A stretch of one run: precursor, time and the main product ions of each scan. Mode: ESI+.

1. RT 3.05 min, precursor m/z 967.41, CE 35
BEGIN PEAKS
- (334.8946 1000)
END PEAKS

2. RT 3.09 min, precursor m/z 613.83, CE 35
BEGIN PEAKS
- (587.8120 1000)
END PEAKS

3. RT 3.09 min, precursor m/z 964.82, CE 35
BEGIN PEAKS
- (255.1773 66)
- (333.8145 261)
- (373.2881 90)
- (656.7523 540)
- (863.5600 1000)
END PEAKS

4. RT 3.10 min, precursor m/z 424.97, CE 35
BEGIN PEAKS
- (138.2139 1000)
- (215.1490 336)
END PEAKS

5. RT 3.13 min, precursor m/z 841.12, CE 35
BEGIN PEAKS
- (340.3967 1000)
END PEAKS

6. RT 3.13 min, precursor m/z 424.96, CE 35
BEGIN PEAKS
- (191.1616 1000)
- (325.6685 511)
- (360.4321 583)
END PEAKS

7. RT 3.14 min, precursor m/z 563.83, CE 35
BEGIN PEAKS
- (343.4760 865)
- (394.3660 1000)
END PEAKS

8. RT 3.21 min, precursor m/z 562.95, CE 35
BEGIN PEAKS
- (308.7977 1000)
- (481.9960 411)
END PEAKS

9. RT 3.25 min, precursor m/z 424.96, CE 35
BEGIN PEAKS
- (141.3005 618)
- (191.7153 1000)
- (408.5035 748)
END PEAKS

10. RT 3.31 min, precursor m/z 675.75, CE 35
BEGIN PEAKS
- (186.8500 874)
- (391.2353 1000)
- (437.4573 492)
END PEAKS

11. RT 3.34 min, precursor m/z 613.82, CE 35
BEGIN PEAKS
- (470.2393 1000)
END PEAKS

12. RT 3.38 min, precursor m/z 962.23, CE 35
BEGIN PEAKS
- (638.1659 1000)
- (714.1343 921)
- (913.3242 889)
END PEAKS

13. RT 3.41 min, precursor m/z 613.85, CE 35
BEGIN PEAKS
- (343.2987 1000)
END PEAKS

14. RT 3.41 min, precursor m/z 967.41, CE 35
BEGIN PEAKS
- (539.8220 1000)
- (871.9673 525)
END PEAKS

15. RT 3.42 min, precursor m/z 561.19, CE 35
BEGIN PEAKS
- (448.0616 1000)
- (535.9842 943)
END PEAKS

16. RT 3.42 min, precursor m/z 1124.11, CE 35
BEGIN PEAKS
- (985.7815 1000)
END PEAKS

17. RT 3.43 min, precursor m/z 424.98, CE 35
BEGIN PEAKS
- (340.1240 1000)
END PEAKS

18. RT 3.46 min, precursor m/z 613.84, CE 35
BEGIN PEAKS
- (171.9896 1000)
END PEAKS

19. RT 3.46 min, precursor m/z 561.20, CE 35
BEGIN PEAKS
- (284.0089 1000)
END PEAKS

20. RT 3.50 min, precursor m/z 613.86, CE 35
BEGIN PEAKS
- (318.5757 1000)
END PEAKS

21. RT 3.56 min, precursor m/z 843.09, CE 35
BEGIN PEAKS
- (280.1995 1000)
- (442.4979 483)
- (744.5135 496)
END PEAKS

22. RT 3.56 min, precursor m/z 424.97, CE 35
BEGIN PEAKS
- (368.2774 1000)
END PEAKS

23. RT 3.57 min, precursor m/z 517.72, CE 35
BEGIN PEAKS
- (209.4108 1000)
END PEAKS

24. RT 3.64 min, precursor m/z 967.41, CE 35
BEGIN PEAKS
- (308.4308 216)
- (316.8527 1000)
END PEAKS

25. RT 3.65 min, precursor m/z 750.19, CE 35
BEGIN PEAKS
- (446.2581 1000)
- (630.3176 469)
END PEAKS

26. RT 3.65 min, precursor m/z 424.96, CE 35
BEGIN PEAKS
- (280.2231 1000)
END PEAKS

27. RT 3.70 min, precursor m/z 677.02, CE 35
BEGIN PEAKS
- (241.3495 1000)
- (422.3389 947)
END PEAKS

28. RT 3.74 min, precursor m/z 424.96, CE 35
BEGIN PEAKS
- (217.5972 1000)
END PEAKS

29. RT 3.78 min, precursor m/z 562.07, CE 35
BEGIN PEAKS
- (184.2888 1000)
- (330.6861 969)
- (358.9403 422)
END PEAKS

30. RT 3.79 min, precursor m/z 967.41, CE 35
BEGIN PEAKS
- (280.4335 523)
- (405.8374 1000)
END PEAKS

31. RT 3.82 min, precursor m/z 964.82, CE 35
BEGIN PEAKS
- (462.4044 890)
- (574.5471 686)
- (928.7155 1000)
END PEAKS

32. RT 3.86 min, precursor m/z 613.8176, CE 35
BEGIN PEAKS
- (271.8879 1000)
- (494.5254 695)
END PEAKS

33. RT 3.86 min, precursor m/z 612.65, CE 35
BEGIN PEAKS
- (330.5271 608)
- (586.1628 1000)
END PEAKS

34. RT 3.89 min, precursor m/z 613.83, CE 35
BEGIN PEAKS
- (373.5146 1000)
END PEAKS

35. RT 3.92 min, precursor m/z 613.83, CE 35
BEGIN PEAKS
- (284.4656 1000)
END PEAKS

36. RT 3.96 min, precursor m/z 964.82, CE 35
BEGIN PEAKS
- (295.7373 1000)
END PEAKS

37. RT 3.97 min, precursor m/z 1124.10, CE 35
BEGIN PEAKS
- (582.0255 1000)
END PEAKS

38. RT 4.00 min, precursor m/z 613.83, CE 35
BEGIN PEAKS
- (334.7001 1000)
END PEAKS

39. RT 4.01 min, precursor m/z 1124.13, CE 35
BEGIN PEAKS
- (368.9503 1000)
- (578.7518 215)
END PEAKS

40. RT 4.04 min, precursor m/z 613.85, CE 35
BEGIN PEAKS
- (213.2465 1000)
END PEAKS

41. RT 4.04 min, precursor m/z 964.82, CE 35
BEGIN PEAKS
- (655.6302 1000)
END PEAKS

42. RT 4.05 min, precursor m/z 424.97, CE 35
BEGIN PEAKS
- (386.3350 1000)
END PEAKS

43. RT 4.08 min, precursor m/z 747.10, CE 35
BEGIN PEAKS
- (334.0717 1000)
END PEAKS

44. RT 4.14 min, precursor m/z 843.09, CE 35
BEGIN PEAKS
- (511.3790 1000)
- (764.8281 275)
END PEAKS

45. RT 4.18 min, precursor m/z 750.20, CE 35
BEGIN PEAKS
- (483.2886 1000)
END PEAKS

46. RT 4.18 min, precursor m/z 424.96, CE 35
BEGIN PEAKS
- (127.3494 1000)
- (364.1292 398)
END PEAKS

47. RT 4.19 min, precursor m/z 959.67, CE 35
BEGIN PEAKS
- (319.2631 1000)
- (631.5369 306)
- (806.8503 209)
END PEAKS

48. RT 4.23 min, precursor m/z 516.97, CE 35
BEGIN PEAKS
- (186.8712 1000)
END PEAKS

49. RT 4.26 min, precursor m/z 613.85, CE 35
BEGIN PEAKS
- (278.4544 659)
- (374.1614 829)
- (446.0937 1000)
- (594.1365 544)
END PEAKS

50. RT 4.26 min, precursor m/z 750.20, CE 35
BEGIN PEAKS
- (431.9473 991)
- (540.4796 1000)
END PEAKS

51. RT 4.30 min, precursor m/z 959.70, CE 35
BEGIN PEAKS
- (352.3893 1000)
- (932.4422 324)
END PEAKS

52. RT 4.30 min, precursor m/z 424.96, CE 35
BEGIN PEAKS
- (293.8018 1000)
END PEAKS

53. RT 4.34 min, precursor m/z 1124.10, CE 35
BEGIN PEAKS
- (791.4192 1000)
END PEAKS

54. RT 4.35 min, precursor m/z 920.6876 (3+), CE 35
BEGIN PEAKS
- (1851.5775 53)
- (1856.5280 40)
- (1916.4778 1000)
- (1926.5062 100)
- (1933.8280 93)
- (1935.0294 204)
- (1968.8694 66)
- (1981.1757 190)
- (1984.4031 154)
- (1985.4260 231)
- (1991.8997 181)
- (1994.1417 258)
- (1995.9938 114)
- (1998.6329 44)
END PEAKS

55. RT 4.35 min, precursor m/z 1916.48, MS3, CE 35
BEGIN PEAKS
- (1600.0645 230)
- (1624.9446 188)
- (1747.8386 271)
- (1752.3589 219)
- (1817.8464 195)
- (1821.4080 873)
- (1823.3850 1000)
- (1888.7773 188)
- (1889.5671 409)
- (1893.1501 926)
- (1895.8884 623)
- (1903.1052 575)
- (1909.8806 372)
- (1911.4390 870)
END PEAKS

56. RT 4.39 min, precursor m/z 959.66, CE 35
BEGIN PEAKS
- (433.4807 1000)
END PEAKS

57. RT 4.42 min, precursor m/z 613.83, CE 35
BEGIN PEAKS
- (365.5272 652)
- (428.1597 1000)
- (523.2955 197)
- (609.6810 197)
END PEAKS

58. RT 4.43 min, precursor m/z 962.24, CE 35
BEGIN PEAKS
- (918.3215 1000)
END PEAKS

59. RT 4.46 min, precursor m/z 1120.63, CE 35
BEGIN PEAKS
- (713.0075 1000)
- (731.8361 243)
END PEAKS

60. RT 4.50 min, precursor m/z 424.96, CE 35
BEGIN PEAKS
- (128.7068 159)
- (184.4992 217)
- (249.5203 457)
- (341.6528 1000)
END PEAKS

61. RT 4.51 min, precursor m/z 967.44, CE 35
BEGIN PEAKS
- (878.2392 1000)
END PEAKS

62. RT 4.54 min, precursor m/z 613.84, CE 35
BEGIN PEAKS
- (486.5053 1000)
END PEAKS

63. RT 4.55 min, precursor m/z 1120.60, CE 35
BEGIN PEAKS
- (402.6378 1000)
END PEAKS

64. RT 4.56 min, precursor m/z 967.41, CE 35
BEGIN PEAKS
- (950.4661 1000)
END PEAKS

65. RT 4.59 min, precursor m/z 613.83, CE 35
BEGIN PEAKS
- (553.6573 1000)
END PEAKS

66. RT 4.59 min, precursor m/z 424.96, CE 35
BEGIN PEAKS
- (158.9934 1000)
END PEAKS

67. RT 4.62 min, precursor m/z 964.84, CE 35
BEGIN PEAKS
- (649.4539 488)
- (941.6081 1000)
END PEAKS

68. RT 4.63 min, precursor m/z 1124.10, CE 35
BEGIN PEAKS
- (624.8115 1000)
END PEAKS

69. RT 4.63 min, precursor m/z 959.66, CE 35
BEGIN PEAKS
- (536.3669 1000)
END PEAKS

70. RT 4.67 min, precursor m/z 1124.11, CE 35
BEGIN PEAKS
- (302.7091 887)
- (573.7946 1000)
END PEAKS

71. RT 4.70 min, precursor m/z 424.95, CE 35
BEGIN PEAKS
- (152.9984 1000)
END PEAKS

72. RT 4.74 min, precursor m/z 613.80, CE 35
BEGIN PEAKS
- (409.3610 1000)
END PEAKS

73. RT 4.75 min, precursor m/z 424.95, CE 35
BEGIN PEAKS
- (117.8424 347)
- (282.5880 714)
- (295.7334 1000)
END PEAKS

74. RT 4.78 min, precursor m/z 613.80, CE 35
BEGIN PEAKS
- (230.3728 1000)
- (340.4949 396)
- (380.6657 337)
- (589.3511 436)
END PEAKS

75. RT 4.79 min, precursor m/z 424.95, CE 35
BEGIN PEAKS
- (337.5389 1000)
- (407.2764 363)
END PEAKS

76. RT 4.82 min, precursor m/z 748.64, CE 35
BEGIN PEAKS
- (297.5775 1000)
- (646.5831 365)
END PEAKS

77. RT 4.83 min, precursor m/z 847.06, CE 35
BEGIN PEAKS
- (806.9322 1000)
END PEAKS

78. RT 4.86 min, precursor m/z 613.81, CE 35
BEGIN PEAKS
- (283.3398 1000)
END PEAKS

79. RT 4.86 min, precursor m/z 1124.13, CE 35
BEGIN PEAKS
- (340.6783 1000)
END PEAKS

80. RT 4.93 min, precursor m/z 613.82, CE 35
BEGIN PEAKS
- (191.7856 1000)
- (235.5782 454)
- (481.0406 518)
END PEAKS

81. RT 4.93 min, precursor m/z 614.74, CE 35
BEGIN PEAKS
- (239.7576 1000)
END PEAKS

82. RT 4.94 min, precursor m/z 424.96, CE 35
BEGIN PEAKS
- (236.4433 1000)
END PEAKS

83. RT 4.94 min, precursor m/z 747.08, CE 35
BEGIN PEAKS
- (256.0532 1000)
END PEAKS

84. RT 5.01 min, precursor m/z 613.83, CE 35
BEGIN PEAKS
- (205.4057 1000)
- (490.3704 323)
END PEAKS

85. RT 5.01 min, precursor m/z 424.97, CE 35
BEGIN PEAKS
- (301.4656 1000)
END PEAKS

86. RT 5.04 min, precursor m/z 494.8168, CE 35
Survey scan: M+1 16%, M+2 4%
BEGIN PEAKS
- (439.2994 39)
- (453.8775 1000)
- (471.4693 95)
END PEAKS

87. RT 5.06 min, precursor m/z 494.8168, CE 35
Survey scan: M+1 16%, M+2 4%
BEGIN PEAKS
- (417.3326 35)
- (449.8434 27)
- (454.0350 245)
- (454.9588 1000)
- (472.0096 56)
- (472.6994 144)
- (473.4565 24)
- (475.0190 158)
END PEAKS

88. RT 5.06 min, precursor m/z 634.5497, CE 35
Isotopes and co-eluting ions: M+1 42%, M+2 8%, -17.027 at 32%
BEGIN PEAKS
- (242.9429 166)
- (393.3859 202)
- (410.2654 620)
- (508.2161 131)
- (560.6235 204)
- (572.8542 186)
- (575.6396 155)
- (590.3917 228)
- (593.3442 660)
- (594.1430 181)
- (595.1894 233)
- (609.3641 186)
- (619.2272 1000)
- (625.9630 423)
END PEAKS

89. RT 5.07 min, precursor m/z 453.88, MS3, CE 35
BEGIN PEAKS
- (319.8472 56)
- (363.8838 1000)
- (379.7831 43)
- (397.8784 30)
- (409.0063 527)
- (423.4020 30)
- (438.9395 28)
END PEAKS

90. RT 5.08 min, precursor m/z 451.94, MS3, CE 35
BEGIN PEAKS
- (361.9216 1000)
- (371.9651 267)
- (378.7664 178)
- (433.7865 431)
END PEAKS

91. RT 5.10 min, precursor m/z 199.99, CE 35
BEGIN PEAKS
- (122.0500 21)
- (123.9988 26)
- (127.9659 24)
- (130.1416 24)
- (156.0736 54)
- (158.8172 1000)
- (172.1709 30)
- (176.8514 23)
- (182.0853 134)
- (183.0197 45)
END PEAKS

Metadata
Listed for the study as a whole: food metagenome, blank sample
Instrument: LTQ-FT (Thermo Fisher Scientific)
Run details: organism: food metagenome; food: Natto
Data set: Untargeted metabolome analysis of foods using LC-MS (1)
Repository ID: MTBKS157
